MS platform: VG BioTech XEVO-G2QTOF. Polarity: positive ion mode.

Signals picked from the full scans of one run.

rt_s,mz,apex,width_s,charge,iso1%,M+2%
480,295.224,1.5e2,4,-,-,-
481,223.992,1.5e2,4,-,-,-
481,149.929,1.4e2,3,-,-,-
481,148.058,1.3e2,4,-,-,-
481,209.193,1.2e2,3,-,-,-
481,128.948,1.1e2,2,-,-,-
481,213.183,2.3e2,5,-,-,-
481,139.985,2.2e2,4,-,-,-
481,91.506,1.2e2,4,-,-,-
481,171.151,1.3e2,2,-,-,-
483,188.954,2.0e2,3,-,-,-
483,158.958,2.8e2,3,-,-,-
483,163.035,1.6e2,4,-,-,-
484,128.954,1.5e2,1,-,-,-
484,190.956,1.5e2,5,-,-,-
484,251.197,1.3e2,3,-,-,-
484,94.047,1.2e2,5,-,-,-
484,90.507,3.3e2,5,-,-,-
484,357.313,2.2e2,1,-,-,-
484,141.984,1.1e2,4,-,-,-
484,225.190,1.2e2,1,-,-,-
484,186.980,2.5e2,5,-,-,-
484,182.962,1.9e2,4,-,-,-
484,156.992,1.7e2,6,-,-,-
484,188.958,1.7e2,5,-,-,-
484,113.015,1.6e2,4,-,-,-
484,111.521,3.5e2,4,-,-,-
484,129.126,1.3e2,2,-,-,-
485,130.047,1.3e2,2,-,-,-
485,223.990,1.9e2,4,-,-,-
485,165.981,1.3e2,2,-,-,-
486,156.987,1.9e2,1,-,-,-
486,511.186,1.7e2,1,-,-,-
486,102.033,1.1e2,6,-,-,-
486,186.953,1.1e2,2,-,-,-
486,491.238,1.5e2,2,-,-,-
487,431.220,2.1e2,2,-,-,-
487,171.146,1.5e2,4,-,-,-
487,547.214,1.4e2,2,-,-,-
487,511.198,1.2e2,1,-,-,-
487,171.994,1.1e2,3,-,-,-
487,163.039,3.0e2,5,-,-,-
487,91.503,2.3e2,1,-,-,-
487,491.252,1.7e2,2,-,-,-
487,449.105,1.6e2,3,-,-,-
487,115.963,1.2e2,1,-,-,-
487,186.985,2.8e2,2,-,-,-
487,131.532,2.1e2,7,-,-,-
488,251.195,1.3e2,1,-,-,-
488,99.082,1.3e2,3,-,-,-
488,141.981,1.2e2,1,-,-,-
488,112.516,1.8e2,1,-,-,-
488,281.247,3.2e2,8,1,23,-
489,149.932,2.0e2,2,-,-,-
489,269.217,1.4e2,2,-,-,-
489,163.146,1.2e2,2,-,-,-
489,335.196,1.1e2,4,-,-,-
489,154.990,1.3e2,2,-,-,-
489,449.113,1.3e2,1,-,-,-
490,139.987,3.4e2,11,-,-,-
490,227.200,1.8e2,2,-,-,-
490,141.981,1.6e2,1,-,-,-
490,171.150,1.3e2,1,-,-,-
490,355.100,1.3e2,3,-,-,-
490,115.962,1.2e2,1,-,-,-
490,199.165,1.2e2,2,-,-,-
490,112.520,2.4e2,5,-,-,-
490,186.984,1.3e2,2,-,-,-
491,113.017,3.0e2,9,-,-,-
491,381.082,1.2e2,1,-,-,-
491,141.986,1.3e2,3,-,-,-
491,195.991,1.2e2,4,-,-,-
491,153.128,1.1e2,3,-,-,-
491,163.041,3.2e2,1,-,-,-
491,112.517,2.2e2,3,-,-,-
491,147.931,1.8e2,3,-,-,-
491,156.987,1.2e2,7,-,-,-
492,91.504,2.0e2,5,-,-,-
492,211.173,1.2e2,6,-,-,-
492,188.956,1.5e2,4,-,-,-
492,199.166,1.4e2,3,-,-,-
493,158.961,3.6e2,11,-,-,-
493,184.988,3.4e2,5,-,-,-
494,279.230,1.8e2,3,-,-,-
494,94.043,1.6e2,4,-,-,-
494,110.020,3.2e2,3,-,-,-
494,140.994,2.1e2,3,-,-,-
494,130.050,1.9e2,2,-,-,-
494,148.060,1.8e2,5,-,-,-
494,227.196,1.8e2,3,-,-,-
494,171.151,1.6e2,5,-,-,-
494,251.201,2.1e2,6,-,-,-
494,199.171,1.2e2,3,-,-,-
494,367.189,1.1e2,4,-,-,-
495,279.223,1.1e2,2,-,-,-
495,195.995,1.8e2,2,-,-,-
496,279.096,1.2e2,1,-,-,-
496,281.249,3.7e2,6,1,22,-
496,112.517,1.6e2,2,-,-,-
496,188.961,1.7e2,3,-,-,-
496,139.994,1.2e2,1,-,-,-
496,140.999,1.1e2,1,-,-,-
497,153.128,1.1e2,3,-,-,-
497,158.966,2.4e2,2,-,-,-
497,90.505,3.9e2,5,-,-,-
497,141.984,1.8e2,1,-,-,-
497,186.957,1.1e2,2,-,-,-
497,149.930,1.7e2,3,-,-,-
497,335.200,1.4e2,2,-,-,-
497,160.102,1.4e2,2,-,-,-
498,131.535,1.7e2,5,-,-,-
498,140.997,1.3e2,1,-,-,-
498,147.930,1.6e2,7,-,-,-
498,199.169,2.5e2,1,-,-,-
498,141.986,1.7e2,2,-,-,-
498,149.131,1.2e2,2,-,-,-
498,132.533,1.2e2,2,-,-,-
498,186.982,3.0e2,4,-,-,-
498,223.986,1.6e2,4,-,-,-
498,156.994,1.6e2,1,-,-,-
499,176.094,1.2e2,3,-,-,-
499,158.961,3.7e2,4,-,-,-
499,111.115,1.3e2,2,-,-,-
499,102.033,1.3e2,4,-,-,-
500,110.022,2.1e2,5,-,-,-
500,113.016,2.1e2,3,-,-,-
500,148.061,1.6e2,3,-,-,-
500,188.955,1.5e2,1,-,-,-
500,139.988,2.9e2,6,-,-,-
500,142.124,4.1e2,3,-,-,-
500,94.045,1.6e2,2,-,-,-
500,190.957,1.5e2,3,-,-,-
501,227.198,1.2e2,2,-,-,-
501,182.959,1.1e2,2,-,-,-
501,112.518,3.8e2,1,-,-,-
501,90.502,1.8e2,3,-,-,-
501,335.205,1.6e2,2,-,-,-
501,171.148,1.4e2,4,-,-,-
502,297.240,1.2e2,1,-,-,-
502,279.234,3.2e2,4,-,-,-
502,110.020,2.4e2,9,-,-,-
502,195.994,1.3e2,5,-,-,-
502,169.978,1.2e2,7,-,-,-
504,279.228,3.0e2,3,-,-,-
504,355.097,1.2e2,3,-,-,-
504,158.963,3.6e2,2,-,-,-
504,367.152,1.8e2,3,-,-,-
504,130.966,1.6e2,2,-,-,-
504,261.221,1.8e2,3,-,-,-
504,297.243,1.4e2,3,-,-,-
504,281.252,2.4e2,4,-,-,-
504,91.504,2.3e2,5,-,-,-
504,130.052,2.1e2,1,-,-,-
504,199.167,1.3e2,4,-,-,-
505,353.269,3.4e2,4,-,-,-
505,130.964,1.2e2,4,-,-,-
505,113.018,2.1e2,5,-,-,-
505,184.982,3.6e2,2,-,-,-
506,113.014,1.5e2,5,-,-,-
506,132.529,1.2e2,2,-,-,-
506,147.930,1.8e2,2,-,-,-
506,163.038,3.1e2,4,-,-,-
506,182.963,1.4e2,3,-,-,-
506,142.119,3.4e2,2,-,-,-
506,131.535,1.5e2,4,-,-,-
506,140.996,1.3e2,6,-,-,-
507,355.094,1.1e2,1,-,-,-
507,186.981,3.9e2,1,-,-,-
507,101.069,1.2e2,2,-,-,-
507,281.238,1.2e2,2,-,-,-
507,158.960,3.1e2,3,-,-,-
507,158.002,1.5e2,2,-,-,-
507,186.955,1.3e2,1,-,-,-
507,251.204,1.2e2,3,-,-,-
507,165.980,1.2e2,3,-,-,-
507,94.044,1.7e2,1,-,-,-
507,195.174,1.7e2,2,-,-,-
508,281.248,2.2e2,2,-,-,-
508,297.239,2.2e2,4,-,-,-
508,112.522,1.2e2,2,-,-,-
508,139.990,3.0e2,2,-,-,-
508,188.961,1.4e2,2,-,-,-
509,281.252,2.6e2,1,-,-,-
509,449.109,1.8e2,3,-,-,-
509,130.050,1.5e2,4,-,-,-
509,213.183,1.1e2,2,-,-,-
509,111.521,3.9e2,8,-,-,-
509,139.988,3.8e2,5,-,-,-
510,195.992,1.6e2,3,-,-,-
510,476.277,1.1e2,4,-,-,-
510,335.196,1.4e2,5,-,-,-
510,90.506,4.1e2,8,-,-,-
510,186.982,2.9e2,1,-,-,-
510,519.330,1.9e2,2,-,-,-
511,213.147,2.6e2,3,-,-,-
511,227.200,1.5e2,2,-,-,-
511,130.046,1.2e2,2,-,-,-
511,112.518,2.4e2,6,-,-,-
511,131.533,1.8e2,1,-,-,-
511,188.956,1.2e2,2,-,-,-
511,148.060,1.8e2,3,-,-,-
511,281.241,1.6e2,3,-,-,-
511,295.229,1.4e2,2,-,-,-
511,153.125,1.3e2,3,-,-,-
512,181.122,2.9e2,3,-,-,-
512,518.336,2.0e2,3,-,-,-
512,297.245,1.7e2,2,-,-,-
512,355.102,1.1e2,1,-,-,-
512,102.033,1.6e2,3,-,-,-
512,140.997,1.6e2,3,-,-,-
512,153.128,1.5e2,3,-,-,-
512,564.408,1.2e2,4,-,-,-
513,223.986,1.9e2,6,-,-,-
514,253.214,1.2e2,5,-,-,-
514,90.509,2.2e2,4,-,-,-
514,188.956,1.4e2,3,-,-,-
514,449.118,1.1e2,3,-,-,-
515,251.198,1.1e2,2,-,-,-
515,279.233,2.7e2,1,-,-,-
515,227.197,1.2e2,3,-,-,-
515,91.502,2.4e2,1,-,-,-
515,94.047,1.2e2,2,-,-,-
515,186.980,3.0e2,5,-,-,-
515,149.930,1.6e2,8,-,-,-
515,140.993,1.2e2,3,-,-,-
516,297.239,1.4e2,1,-,-,-
516,335.192,1.2e2,5,-,-,-
516,223.989,1.3e2,2,-,-,-
516,156.993,1.2e2,5,-,-,-
516,213.190,1.1e2,2,-,-,-
517,91.499,1.1e2,2,-,-,-
517,279.227,2.0e2,2,-,-,-
517,190.955,1.4e2,3,-,-,-
517,467.238,1.2e2,2,-,-,-
517,90.509,3.4e2,2,-,-,-
517,163.034,2.8e2,3,-,-,-
517,141.984,2.4e2,2,-,-,-
518,94.043,2.2e2,2,-,-,-
518,91.505,1.1e2,3,-,-,-
518,147.929,1.3e2,5,-,-,-
518,355.098,1.5e2,5,-,-,-
518,295.229,1.2e2,2,-,-,-
518,293.214,1.2e2,3,-,-,-
518,158.960,3.3e2,4,-,-,-
518,227.203,1.5e2,5,-,-,-
518,163.042,2.4e2,2,-,-,-
518,151.035,1.2e2,2,-,-,-
519,110.020,2.1e2,3,-,-,-
520,188.957,2.0e2,3,-,-,-
520,148.057,1.3e2,4,-,-,-
520,101.070,1.3e2,6,-,-,-
520,156.990,2.3e2,1,-,-,-
520,91.502,1.8e2,3,-,-,-
520,182.962,1.7e2,2,-,-,-
520,355.107,1.6e2,2,-,-,-
521,186.954,1.4e2,2,-,-,-
521,131.536,1.2e2,4,-,-,-
521,151.031,1.3e2,2,-,-,-
521,223.985,1.6e2,5,-,-,-
522,184.980,2.6e2,2,-,-,-
522,112.521,1.9e2,1,-,-,-
522,149.932,1.8e2,2,-,-,-
522,186.978,2.0e2,5,-,-,-
522,518.338,1.5e2,3,-,-,-
522,165.982,1.1e2,2,-,-,-
522,297.242,2.4e2,4,-,-,-
522,130.048,1.7e2,1,-,-,-
522,110.016,1.4e2,3,-,-,-
522,158.959,2.2e2,2,-,-,-
522,518.330,1.4e2,1,-,-,-
522,91.501,1.4e2,2,-,-,-
523,130.052,1.8e2,4,-,-,-
523,90.510,1.3e2,4,-,-,-
523,112.518,3.8e2,4,-,-,-
523,148.064,1.7e2,2,-,-,-
523,188.963,1.1e2,3,-,-,-
524,91.504,3.1e2,4,-,-,-
524,281.257,1.4e2,2,-,-,-
525,279.233,2.6e2,6,-,-,-
525,449.103,1.5e2,3,-,-,-
525,182.971,1.5e2,3,-,-,-
525,102.033,1.8e2,1,-,-,-
525,94.044,1.9e2,3,-,-,-
525,99.512,1.2e2,1,-,-,-
526,131.533,1.6e2,3,-,-,-
526,171.150,1.9e2,2,-,-,-
526,90.502,1.7e2,3,-,-,-
527,163.038,2.8e2,7,-,-,-
527,156.990,2.8e2,1,-,-,-
527,297.239,1.8e2,3,-,-,-
527,158.985,1.5e2,2,-,-,-
527,279.232,1.9e2,3,-,-,-
528,182.963,1.7e2,1,-,-,-
528,141.981,1.6e2,2,-,-,-
528,449.111,1.4e2,1,-,-,-
528,355.105,1.2e2,1,-,-,-
528,140.995,1.8e2,8,-,-,-
529,112.520,2.4e2,1,-,-,-
529,85.075,1.2e2,1,-,-,-
529,101.071,1.2e2,6,-,-,-
529,297.247,1.8e2,8,-,-,-
529,251.202,1.1e2,2,-,-,-
529,186.975,1.7e2,1,-,-,-
529,132.530,1.3e2,3,-,-,-
529,142.990,1.3e2,2,-,-,-
529,335.197,1.1e2,5,-,-,-
529,223.989,1.8e2,2,-,-,-
529,154.989,1.3e2,2,-,-,-
530,188.955,1.5e2,2,-,-,-
530,149.931,1.4e2,13,-,-,-
530,148.058,1.5e2,3,-,-,-
530,141.985,1.4e2,3,-,-,-
530,113.016,3.1e2,3,-,-,-
531,130.049,1.6e2,2,-,-,-
531,115.963,1.4e2,1,-,-,-
531,449.110,1.1e2,1,-,-,-
531,158.959,3.5e2,3,-,-,-
531,224.167,1.7e2,1,-,-,-
531,91.501,1.7e2,3,-,-,-
531,190.956,1.7e2,2,-,-,-
531,147.930,1.6e2,7,-,-,-
531,128.107,1.2e2,1,-,-,-
532,182.961,1.3e2,2,-,-,-
532,131.533,2.2e2,1,-,-,-
533,195.994,1.4e2,1,-,-,-
533,353.209,1.1e2,3,-,-,-
533,279.230,3.3e2,3,-,-,-
533,355.096,1.2e2,4,-,-,-
535,163.037,2.8e2,5,-,-,-
535,160.981,1.4e2,2,-,-,-
535,114.016,1.3e2,3,-,-,-
535,186.982,1.8e2,4,-,-,-
535,284.909,1.1e2,4,-,-,-
536,148.059,2.0e2,4,-,-,-
536,153.128,1.3e2,5,-,-,-
536,227.198,1.1e2,1,-,-,-
536,281.243,1.9e2,4,-,-,-
536,151.031,1.3e2,2,-,-,-
537,277.212,2.4e2,3,-,-,-
537,186.952,1.1e2,1,-,-,-
537,90.501,2.3e2,2,-,-,-
538,188.956,1.5e2,3,-,-,-
538,131.531,1.5e2,3,-,-,-
538,335.204,1.2e2,1,-,-,-
538,102.034,1.3e2,5,-,-,-
538,169.974,1.2e2,3,-,-,-
538,186.985,1.8e2,3,-,-,-
538,182.959,1.1e2,1,-,-,-
539,90.511,2.2e2,1,-,-,-
539,99.512,1.2e2,3,-,-,-
539,449.102,1.3e2,1,-,-,-
539,281.249,2.2e2,2,-,-,-
539,297.248,1.8e2,2,-,-,-
539,110.020,2.3e2,4,-,-,-
539,141.986,1.5e2,2,-,-,-
540,158.964,2.0e2,1,-,-,-
540,149.928,2.3e2,2,-,-,-
540,91.507,1.9e2,1,-,-,-
540,195.991,1.4e2,2,-,-,-
540,171.147,1.6e2,1,-,-,-
540,335.200,1.5e2,2,-,-,-
540,111.525,2.9e2,1,-,-,-
540,355.101,1.6e2,3,-,-,-
541,213.183,1.2e2,2,-,-,-
541,141.982,2.8e2,2,-,-,-
541,91.503,2.5e2,2,-,-,-
541,112.518,2.7e2,13,-,-,-
541,148.057,2.2e2,2,-,-,-
541,149.936,1.4e2,2,-,-,-
541,385.335,1.4e2,1,-,-,-
541,227.201,1.2e2,2,-,-,-
542,279.232,2.8e2,3,-,-,-
542,171.150,1.1e2,2,-,-,-
542,147.930,1.3e2,3,-,-,-
542,186.980,4.0e2,4,-,-,-
542,143.958,1.8e2,2,-,-,-
543,130.048,1.9e2,2,-,-,-
543,156.989,1.5e2,10,-,-,-
544,449.111,1.3e2,6,-,-,-
544,109.100,1.1e2,3,-,-,-
545,94.045,2.5e2,3,-,-,-
545,140.996,2.2e2,4,-,-,-
545,149.931,1.4e2,3,-,-,-
546,297.246,1.8e2,4,-,-,-
546,151.038,1.1e2,6,-,-,-
546,188.960,1.6e2,5,-,-,-
546,158.961,2.6e2,8,-,-,-
546,186.979,2.2e2,4,-,-,-
546,153.129,1.6e2,3,-,-,-
546,132.530,1.4e2,1,-,-,-
547,165.984,1.3e2,3,-,-,-
547,167.015,1.2e2,4,-,-,-
547,111.523,3.5e2,5,-,-,-
547,521.339,2.7e2,2,1,19,-
547,131.534,1.8e2,4,-,-,-
547,101.071,1.2e2,4,-,-,-
548,223.989,1.3e2,5,-,-,-
548,141.982,2.1e2,3,-,-,-
548,190.955,1.1e2,2,-,-,-
549,148.061,2.5e2,2,-,-,-
